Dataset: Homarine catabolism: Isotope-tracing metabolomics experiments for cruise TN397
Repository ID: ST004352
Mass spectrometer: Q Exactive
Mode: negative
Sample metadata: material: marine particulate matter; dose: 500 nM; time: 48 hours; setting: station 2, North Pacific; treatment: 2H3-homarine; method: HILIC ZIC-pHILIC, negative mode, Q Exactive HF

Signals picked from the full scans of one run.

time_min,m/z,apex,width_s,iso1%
14.35,200.9860,7.7e4,11,-
14.37,168.9805,2.2e5,8,-
14.37,259.0226,9.5e4,19,-
14.42,164.0823,6.0e4,18,-
14.42,185.0827,4.5e4,11,-
14.43,76.9868,2.4e5,13,-
14.43,206.9521,1.1e5,42,-
14.43,93.0195,4.5e4,8,-
14.45,223.0458,1.1e5,9,-
14.48,174.0779,6.0e4,17,-
14.48,203.0933,5.3e4,11,-
14.48,151.0616,4.8e4,14,-
14.49,133.9842,1.1e5,7,-
14.51,150.0664,2.1e5,13,-
14.51,205.0727,4.7e4,7,-
14.52,201.0778,5.0e4,16,-
14.55,151.0504,6.1e4,17,-
14.57,138.0187,1.1e5,7,-
14.58,137.9398,3.3e5,5,-
14.58,112.9982,1.3e5,40,-
14.60,138.9368,3.7e5,3,-
14.62,75.0076,4.4e5,18,-
14.63,87.0440,5.4e5,113,-
14.65,96.8884,3.9e5,9,-
14.66,97.0296,4.1e5,7,-
14.68,294.8907,4.3e5,12,-
14.68,61.1149,3.4e5,12,-
14.69,157.0150,5.6e5,826,-
14.71,232.8742,5.0e5,27,-
14.71,226.0541,4.6e5,17,-
14.71,158.0075,4.5e5,24,-
14.74,95.9511,5.4e5,16,-
14.75,100.9591,5.3e5,19,-
14.75,84.0080,4.2e5,24,-
14.75,137.9398,4.1e5,25,-
14.75,123.8135,3.7e5,6,-
14.77,138.9367,3.1e5,4,-
14.78,174.9368,6.1e5,20,-
14.81,115.0754,5.3e5,100,-
14.81,91.0209,4.3e5,55,-
